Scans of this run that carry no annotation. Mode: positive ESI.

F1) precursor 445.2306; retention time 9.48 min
443.324 100
390.191 23
390.064 25
389.170 28
371.167 37
351.157 20
345.160 16
340.148 15
337.104 26
333.087 13
317.101 18
316.147 5
316.112 23
315.094 24
289.109 11
287.102 27
285.131 10
265.178 16
248.118 23
233.075 27
159.021 28
132.097 8

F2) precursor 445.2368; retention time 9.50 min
445.238 91
443.333 100
427.357 15
427.061 13
390.127 9
389.157 38
343.150 7
337.116 12
337.072 12
315.088 24
287.083 8
260.020 17
254.974 10
241.033 16
202.983 21
179.965 6

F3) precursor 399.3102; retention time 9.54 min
399.308 100
333.173 6
315.150 7
127.111 10

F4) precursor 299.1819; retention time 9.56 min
299.178 100
297.160 16
257.156 18
252.196 12
233.066 14
217.124 16
166.066 16
158.000 16

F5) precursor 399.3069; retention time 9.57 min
397.237 57
383.102 71
370.390 29
366.087 44
355.186 100
338.095 54
337.134 54
337.101 87
337.048 51
309.946 77
299.160 73
261.113 57
241.227 73
199.082 94
173.073 71

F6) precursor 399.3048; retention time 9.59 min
399.309 100
397.277 7
397.222 6
397.045 6
360.156 8
356.975 4
339.109 6
338.100 11
337.094 13
240.209 10
211.187 6
163.081 7
155.100 3

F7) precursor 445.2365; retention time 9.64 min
445.233 100
443.332 49
442.987 5
390.159 4
389.150 16
386.934 3
361.013 4
355.228 10
345.184 7
333.124 6
315.101 12
315.027 6
314.919 6
287.084 6
287.069 7
259.031 6
254.971 8
243.105 8
234.087 6
179.038 7
171.960 12
163.080 17
132.101 11

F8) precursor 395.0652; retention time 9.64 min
393.307 8
393.254 6
393.145 5
380.299 7
377.452 4
377.317 15
377.268 9
359.250 6
352.320 6
338.113 12
337.105 100
337.050 10
336.824 8
281.179 3
255.201 7
159.117 7
124.094 13

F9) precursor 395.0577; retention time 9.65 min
378.324 19
377.324 25
358.197 8
341.114 5
338.349 4
338.110 50
337.155 3
337.105 100
337.041 19
335.192 10
333.261 14
291.718 3
288.053 10
205.053 11
195.122 12
151.100 11
138.117 6

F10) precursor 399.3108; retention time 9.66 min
399.313 100
397.231 5
355.150 7
339.075 8
338.108 12
337.117 12
337.082 12
331.188 9
309.216 9
277.016 9
234.032 10
233.080 8
227.123 6
199.086 7
191.014 8
163.085 8

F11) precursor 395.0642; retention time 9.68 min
393.203 7
378.332 8
377.299 9
356.193 6
341.365 6
339.128 8
338.093 28
337.104 100
253.978 3
209.128 7
207.055 9
179.065 8
163.148 8
153.118 11

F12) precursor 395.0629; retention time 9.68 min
393.165 5
393.116 2
389.181 10
378.326 9
378.261 7
377.322 16
377.272 7
367.189 6
338.104 33
338.037 12
337.962 4
337.223 3
337.107 100
337.061 27
336.004 15
335.165 11
259.122 7
227.205 10
226.907 10
179.052 11
171.079 7
166.148 8
80.939 9

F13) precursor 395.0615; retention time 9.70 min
393.303 10
393.257 3
377.320 25
338.110 14
337.110 100
333.240 8
261.104 4
226.952 10
197.030 7

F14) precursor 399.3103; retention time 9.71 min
397.141 21
341.206 41
338.097 64
337.114 100
299.156 16
231.112 76
229.002 41

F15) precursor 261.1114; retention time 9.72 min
261.108 100
222.118 7

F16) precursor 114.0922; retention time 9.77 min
114.094 100
114.061 13
113.064 19

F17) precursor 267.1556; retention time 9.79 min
209.107 82
196.971 77
181.152 85
167.105 100

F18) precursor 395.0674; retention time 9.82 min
379.150 11
378.310 8
338.112 6
338.067 13
337.103 100
333.298 10
325.187 12
248.110 10
233.067 12
221.995 4
141.086 12

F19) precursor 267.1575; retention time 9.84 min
267.154 100
249.134 16
222.185 23
209.076 23
127.079 29

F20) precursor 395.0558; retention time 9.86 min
393.211 19
378.339 16
378.272 15
377.337 6
359.223 9
343.316 9
338.121 8
338.092 11
337.977 14
337.103 100
337.005 9
329.699 17
293.098 12
247.111 17
207.069 14
158.006 15
82.948 22
80.950 7

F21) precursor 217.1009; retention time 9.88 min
190.097 100
176.952 51
176.108 96

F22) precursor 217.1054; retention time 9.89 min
217.107 100
200.905 24
190.015 22

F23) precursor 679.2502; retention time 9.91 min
367.141 3
366.139 19
365.134 100
338.105 9
337.103 50

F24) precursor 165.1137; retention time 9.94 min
165.110 100
149.068 4
148.080 6
124.086 10
107.067 7
95.061 6

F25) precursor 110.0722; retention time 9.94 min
110.074 100
110.048 6
110.027 18
109.073 10

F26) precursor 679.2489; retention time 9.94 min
578.300 2
544.766 2
542.794 2
495.178 3
474.880 3
472.883 5
404.933 2
367.135 11
366.143 16
365.134 100
365.073 11
365.028 3
363.786 3
362.923 4
338.109 7
338.082 4
337.104 54
337.040 5
242.914 3
226.940 2
158.956 2

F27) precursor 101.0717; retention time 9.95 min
101.074 100
100.504 10

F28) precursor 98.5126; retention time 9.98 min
96.012 100
88.003 30
87.085 5
87.001 22

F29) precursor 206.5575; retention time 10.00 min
200.983 7
197.012 18
195.006 2
184.924 9
178.999 7
169.999 6
167.018 12
162.008 27
144.000 21
143.977 8
125.985 8
106.041 15
105.033 100

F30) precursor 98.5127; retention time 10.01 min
96.006 100
90.933 38
87.003 18

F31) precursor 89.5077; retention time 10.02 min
87.097 5
87.086 6
87.007 100
86.994 49
81.938 6
77.984 12

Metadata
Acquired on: maXis
Study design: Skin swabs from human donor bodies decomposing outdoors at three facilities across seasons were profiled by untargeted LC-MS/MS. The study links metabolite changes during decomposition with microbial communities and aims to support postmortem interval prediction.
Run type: blank
Method: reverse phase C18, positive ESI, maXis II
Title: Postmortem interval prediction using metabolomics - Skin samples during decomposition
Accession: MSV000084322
